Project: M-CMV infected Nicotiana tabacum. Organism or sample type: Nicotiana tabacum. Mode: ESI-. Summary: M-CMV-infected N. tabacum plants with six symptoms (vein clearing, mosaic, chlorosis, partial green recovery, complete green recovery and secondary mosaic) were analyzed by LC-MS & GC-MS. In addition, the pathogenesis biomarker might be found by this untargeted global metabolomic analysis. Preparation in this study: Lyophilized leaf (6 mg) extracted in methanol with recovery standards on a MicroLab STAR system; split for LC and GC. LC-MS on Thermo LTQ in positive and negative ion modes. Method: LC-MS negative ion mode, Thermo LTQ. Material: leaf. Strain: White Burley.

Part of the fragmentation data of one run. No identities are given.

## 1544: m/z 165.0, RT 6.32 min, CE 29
- 137.0;100
- 120.9;82
- 148.8;70
- 146.9;57
- 132.8;45
- 165.0;29
- 100.8;27
- 101.8;27
- 135.9;27
- 92.9;26
- 73.8;24
- 74.8;23
- 134.0;19
- 86.8;16

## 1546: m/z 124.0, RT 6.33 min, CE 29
- 124.0;100
- 61.8;65
- 104.9;61
- 79.3;43
- 80.0;28
- 91.9;18
- 59.8;17
- 103.8;15
- 90.8;12
- 96.8;10
- 60.9;9
- 92.9;9
- 105.9;5

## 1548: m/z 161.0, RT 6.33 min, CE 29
- 116.8;100
- 130.9;82
- 132.9;71
- 100.9;38
- 72.8;32
- 88.8;30
- 96.8;26
- 161.0;23
- 112.9;18
- 84.8;17
- 142.9;16
- 114.7;15
- 115.8;11
- 130.0;11

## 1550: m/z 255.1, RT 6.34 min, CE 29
- 255.2;100
- 237.1;11
- 208.9;5
- 236.3;5
- 238.2;4
- 247.9;4
- 211.1;3
- 210.0;3
- 234.4;2
- 193.3;2
- 127.1;2
- 182.2;2
- 149.0;2
- 83.9;1

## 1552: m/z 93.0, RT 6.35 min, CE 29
- 92.8;100
- 61.9;1
- 71.9;1

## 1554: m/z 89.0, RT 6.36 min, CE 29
- 88.7;100
- 87.6;13

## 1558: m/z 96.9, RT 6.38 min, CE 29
- 96.6;100
- 52.7;3

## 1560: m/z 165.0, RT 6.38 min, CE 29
- 136.6;100
- 120.7;37
- 146.9;36
- 149.0;33
- 133.0;30
- 101.8;28
- 164.9;22
- 74.9;17
- 73.8;15
- 100.8;15
- 92.9;13
- 102.9;12
- 60.8;10
- 134.0;10

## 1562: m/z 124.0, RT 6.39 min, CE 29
- 123.9;100
- 61.8;74
- 79.7;65
- 104.8;49
- 103.9;15
- 91.9;12
- 105.9;11
- 59.6;8
- 93.0;6
- 90.8;5

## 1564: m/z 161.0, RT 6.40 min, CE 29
- 130.9;100
- 132.9;98
- 116.8;86
- 100.8;62
- 142.8;30
- 72.9;29
- 88.8;27
- 58.8;22
- 160.9;22
- 96.8;22
- 112.8;21
- 84.8;14
- 114.8;14
- 98.9;10

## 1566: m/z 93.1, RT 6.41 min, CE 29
- 92.8;100
- 72.9;1
- 73.9;1
- 60.0;1

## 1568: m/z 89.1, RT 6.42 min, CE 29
- 88.7;100
- 70.9;1

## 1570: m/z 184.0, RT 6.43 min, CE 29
- 166.0;100
- 164.8;90
- 88.7;70
- 138.9;38
- 155.0;36
- 141.0;34
- 146.2;28
- 147.0;23
- 132.8;18
- 120.7;16
- 91.8;15
- 133.7;15
- 153.9;15
- 123.9;14

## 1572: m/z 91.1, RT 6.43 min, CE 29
- 90.7;100
- 70.9;1
- 58.9;1
- 60.0;1
- 77.0;1

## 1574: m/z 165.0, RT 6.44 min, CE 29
- 136.9;100
- 101.8;70
- 146.9;50
- 148.8;45
- 101.1;40
- 132.9;40
- 120.9;36
- 73.8;27
- 102.9;25
- 135.9;25
- 74.8;24
- 164.9;23
- 118.9;19
- 92.8;18

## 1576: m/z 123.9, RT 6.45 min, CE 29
- 61.8;100
- 123.9;88
- 104.8;64
- 79.8;62
- 103.7;22
- 91.8;18
- 92.9;11
- 105.9;7
- 61.0;7
- 59.7;5
- 78.5;4
- 94.8;3

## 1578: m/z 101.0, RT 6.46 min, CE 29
- 100.8;100
- 81.7;2
- 72.8;1

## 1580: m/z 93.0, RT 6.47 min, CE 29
- 92.7;100
- 72.9;1

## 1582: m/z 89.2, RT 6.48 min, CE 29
- 88.7;100
- 87.9;9

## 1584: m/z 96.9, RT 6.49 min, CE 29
- 96.7;100
- 52.8;3

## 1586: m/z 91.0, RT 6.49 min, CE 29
- 90.8;100
- 90.0;20

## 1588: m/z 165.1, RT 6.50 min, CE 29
- 101.9;100
- 136.9;85
- 149.0;70
- 146.9;48
- 133.0;42
- 120.9;40
- 136.1;38
- 165.0;26
- 74.8;26
- 73.8;24
- 86.8;21
- 100.8;20
- 134.0;19
- 102.8;18

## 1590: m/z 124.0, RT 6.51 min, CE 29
- 61.7;100
- 79.7;75
- 123.9;60
- 104.9;51
- 103.8;13
- 91.8;12
- 92.8;12
- 78.8;8
- 105.8;7
- 59.7;6
- 90.8;6
- 60.8;3

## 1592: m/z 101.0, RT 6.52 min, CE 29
- 100.8;100
- 81.8;3
- 72.8;2
- 58.9;1
- 72.0;1

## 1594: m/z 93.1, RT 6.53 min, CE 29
- 92.7;100
- 62.0;1

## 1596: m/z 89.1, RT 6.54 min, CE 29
- 88.7;100
- 87.9;10

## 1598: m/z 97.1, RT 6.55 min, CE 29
- 96.7;100
- 52.7;4

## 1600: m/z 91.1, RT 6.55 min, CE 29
- 90.8;100
- 89.0;1
- 70.9;1
- 77.0;1
- 74.9;1

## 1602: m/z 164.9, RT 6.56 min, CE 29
- 101.7;100
- 136.9;93
- 120.9;59
- 148.7;50
- 146.9;47
- 132.8;43
- 165.0;33
- 136.0;29
- 74.8;28
- 73.8;23
- 102.9;23
- 100.9;19
- 92.9;16
- 86.8;13

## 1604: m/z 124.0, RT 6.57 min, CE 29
- 61.8;100
- 123.9;78
- 79.8;60
- 104.9;41
- 79.1;14
- 103.8;14
- 106.1;11
- 91.9;8
- 96.7;7
- 92.9;7
- 59.8;5
- 90.8;4

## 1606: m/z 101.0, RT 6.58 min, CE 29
- 100.8;100
- 81.7;3
- 72.9;1

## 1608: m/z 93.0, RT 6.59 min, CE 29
- 92.7;100
- 59.9;1

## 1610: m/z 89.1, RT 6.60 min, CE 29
- 88.8;100
- 74.9;1

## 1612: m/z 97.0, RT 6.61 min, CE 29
- 96.8;100
- 52.7;4

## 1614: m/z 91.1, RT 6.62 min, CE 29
- 90.7;100
- 71.9;1
- 75.9;1

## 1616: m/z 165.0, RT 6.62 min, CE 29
- 136.4;100
- 101.9;99
- 148.7;79
- 120.8;56
- 146.8;55
- 137.1;51
- 133.1;45
- 100.9;44
- 73.9;34
- 165.0;31
- 102.9;30
- 74.8;28
- 92.8;25
- 118.9;24

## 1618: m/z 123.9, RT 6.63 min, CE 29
- 61.7;100
- 123.8;92
- 79.7;85
- 104.8;34
- 103.8;18
- 59.5;12
- 92.8;9
- 91.9;6
- 93.7;5
- 106.0;5

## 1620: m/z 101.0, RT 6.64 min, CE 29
- 100.8;100
- 81.9;3
- 72.8;1
- 82.9;1
- 56.9;1

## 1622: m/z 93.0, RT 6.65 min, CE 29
- 92.7;100
- 91.8;3

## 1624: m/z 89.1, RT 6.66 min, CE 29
- 88.8;100
- 75.9;1

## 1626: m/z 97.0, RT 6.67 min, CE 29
- 96.7;100
- 52.7;5

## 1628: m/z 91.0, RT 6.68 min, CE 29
- 90.8;100
- 89.0;1
- 76.9;1

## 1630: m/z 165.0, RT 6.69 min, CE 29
- 101.9;100
- 137.0;98
- 121.0;58
- 148.9;52
- 146.9;42
- 132.9;41
- 165.1;40
- 135.7;37
- 73.8;23
- 102.8;22
- 100.8;21
- 74.9;18
- 92.9;17
- 119.0;13

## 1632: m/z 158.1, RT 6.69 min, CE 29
- 158.1;100
- 111.7;4
- 138.9;2
- 112.9;2
- 140.0;2
- 96.9;1

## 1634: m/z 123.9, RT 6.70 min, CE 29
- 61.6;100
- 79.6;77
- 123.8;67
- 104.9;28
- 92.0;9
- 103.9;9
- 105.9;7
- 92.7;6
- 59.7;4
- 96.9;3

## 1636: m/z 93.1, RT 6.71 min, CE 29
- 92.8;100
- 73.9;1
- 73.0;1

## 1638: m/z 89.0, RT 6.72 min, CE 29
- 88.7;100
- 87.9;13

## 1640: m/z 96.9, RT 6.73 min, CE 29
- 96.8;100
- 52.7;3

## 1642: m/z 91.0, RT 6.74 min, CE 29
- 90.7;100
- 58.9;1
- 59.9;1

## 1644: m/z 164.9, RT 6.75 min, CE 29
- 101.8;100
- 136.9;77
- 120.9;50
- 148.9;50
- 164.9;38
- 101.1;29
- 132.8;29
- 102.9;29
- 146.9;28
- 73.7;25
- 135.9;22
- 92.9;22
- 135.1;20
- 145.9;14

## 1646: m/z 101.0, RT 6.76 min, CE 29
- 100.8;100
- 81.8;2
- 72.8;1
- 73.9;1

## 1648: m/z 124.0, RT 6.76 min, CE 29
- 61.7;100
- 79.5;92
- 123.8;77
- 104.9;24
- 103.9;8
- 91.8;5
- 92.9;5
- 105.9;3
- 96.9;3

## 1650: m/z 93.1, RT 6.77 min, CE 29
- 92.8;100
- 74.0;1
- 72.9;1
- 61.0;1

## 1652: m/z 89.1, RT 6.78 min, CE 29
- 88.9;100
- 88.0;12

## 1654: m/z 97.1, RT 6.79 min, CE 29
- 96.7;100
- 52.6;4

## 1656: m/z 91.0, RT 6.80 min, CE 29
- 90.8;100
- 88.9;1

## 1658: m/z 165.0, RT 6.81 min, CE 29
- 101.8;100
- 136.9;95
- 120.8;44
- 148.8;43
- 147.0;31
- 132.8;28
- 135.8;23
- 102.9;21
- 164.8;19
- 92.8;18
- 73.9;17
- 119.7;15
- 133.8;14
- 74.9;13

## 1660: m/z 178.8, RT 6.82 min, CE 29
- 134.8;100
- 160.8;37
- 142.7;12
- 118.8;8
- 88.8;7
- 178.8;4

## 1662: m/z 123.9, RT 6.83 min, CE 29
- 61.8;100
- 124.0;73
- 79.7;70
- 104.9;27
- 78.9;16
- 103.9;15
- 105.7;11
- 91.8;9
- 77.9;4
- 92.8;4

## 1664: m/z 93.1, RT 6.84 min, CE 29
- 92.8;100

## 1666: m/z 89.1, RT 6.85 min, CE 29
- 88.8;100
- 87.8;9

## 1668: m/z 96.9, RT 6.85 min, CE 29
- 96.7;100
- 52.7;4

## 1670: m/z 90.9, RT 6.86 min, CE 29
- 90.8;100
- 89.0;1

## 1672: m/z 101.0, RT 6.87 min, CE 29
- 100.8;100
- 81.7;3
- 72.9;1

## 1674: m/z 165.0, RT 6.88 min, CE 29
- 137.0;100
- 101.8;80
- 149.0;60
- 120.9;43
- 147.0;33
- 136.1;28
- 102.8;24
- 165.1;20
- 73.8;17
- 134.0;17
- 92.9;15
- 132.8;15
- 100.4;14
- 74.8;14

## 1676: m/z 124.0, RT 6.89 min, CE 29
- 61.8;100
- 79.8;93
- 123.9;83
- 104.9;32
- 79.2;20
- 103.8;10
- 91.9;5
- 105.8;4
- 73.2;3
- 93.0;3

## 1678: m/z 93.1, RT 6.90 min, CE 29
- 92.7;100
- 74.0;1
- 61.9;1

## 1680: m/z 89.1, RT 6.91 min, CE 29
- 88.8;100
- 75.9;1

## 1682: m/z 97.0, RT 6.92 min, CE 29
- 96.8;100
- 52.7;4
- 68.9;1

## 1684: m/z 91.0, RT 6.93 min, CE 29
- 90.7;100
- 89.1;1
- 70.9;1

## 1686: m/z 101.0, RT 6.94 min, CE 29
- 100.8;100
- 81.9;3
- 72.9;1
- 82.9;1
- 73.9;1

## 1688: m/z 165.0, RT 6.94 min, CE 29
- 101.9;100
- 149.0;71
- 137.1;63
- 120.9;47
- 146.9;38
- 164.9;37
- 132.9;28
- 102.9;25
- 73.8;25
- 135.2;24
- 136.0;23
- 93.0;20
- 120.1;19
- 131.9;16

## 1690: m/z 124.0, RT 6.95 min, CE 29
- 61.7;100
- 123.9;78
- 79.7;67
- 104.9;13
- 79.0;12
- 105.6;6
- 103.8;4
- 91.8;3

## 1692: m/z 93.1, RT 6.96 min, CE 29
- 92.8;100
- 72.0;1
- 62.0;1

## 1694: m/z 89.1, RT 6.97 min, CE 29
- 76.0;100

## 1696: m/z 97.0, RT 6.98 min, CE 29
- 96.8;100
- 52.8;4

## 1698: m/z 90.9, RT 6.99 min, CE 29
- 90.7;100
- 89.0;1

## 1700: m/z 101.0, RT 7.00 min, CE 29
- 100.8;100
- 81.7;2
- 72.9;1

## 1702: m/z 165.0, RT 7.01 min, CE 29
- 136.9;100
- 101.9;99
- 148.9;81
- 136.1;49
- 121.0;44
- 165.0;42
- 146.9;35
- 73.9;29
- 132.9;21
- 74.9;20
- 135.1;20
- 102.8;18
- 92.8;13
- 100.7;11

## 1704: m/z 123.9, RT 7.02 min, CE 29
- 61.8;100
- 123.8;93
- 79.7;76
- 104.9;24
- 78.9;9
- 103.9;8
- 92.9;6
- 59.8;4
- 91.9;4
- 105.8;4

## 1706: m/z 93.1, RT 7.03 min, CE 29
- 92.7;100
- 91.7;2

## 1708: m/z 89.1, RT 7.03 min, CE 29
- 88.8;100
- 87.8;6

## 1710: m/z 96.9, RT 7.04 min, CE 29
- 96.7;100
- 52.7;4

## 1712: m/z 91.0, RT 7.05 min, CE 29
- 90.9;100
- 90.1;18

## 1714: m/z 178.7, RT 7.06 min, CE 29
- 134.7;100
- 160.9;17
- 142.9;7

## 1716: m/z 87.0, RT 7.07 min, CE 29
- 86.7;100
- 86.0;17

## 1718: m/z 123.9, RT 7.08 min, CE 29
- 61.7;100
- 79.7;59
- 123.8;55
- 79.1;24
- 104.9;18
- 103.9;9
- 92.7;6
- 105.7;3

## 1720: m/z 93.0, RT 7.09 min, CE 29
- 92.7;100
- 60.0;1
- 90.9;1

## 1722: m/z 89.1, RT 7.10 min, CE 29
- 88.8;100
- 59.0;1

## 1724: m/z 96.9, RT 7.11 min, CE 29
- 96.8;100
- 52.8;3

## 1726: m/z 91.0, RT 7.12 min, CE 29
- 90.7;100
- 72.0;1
- 72.9;1
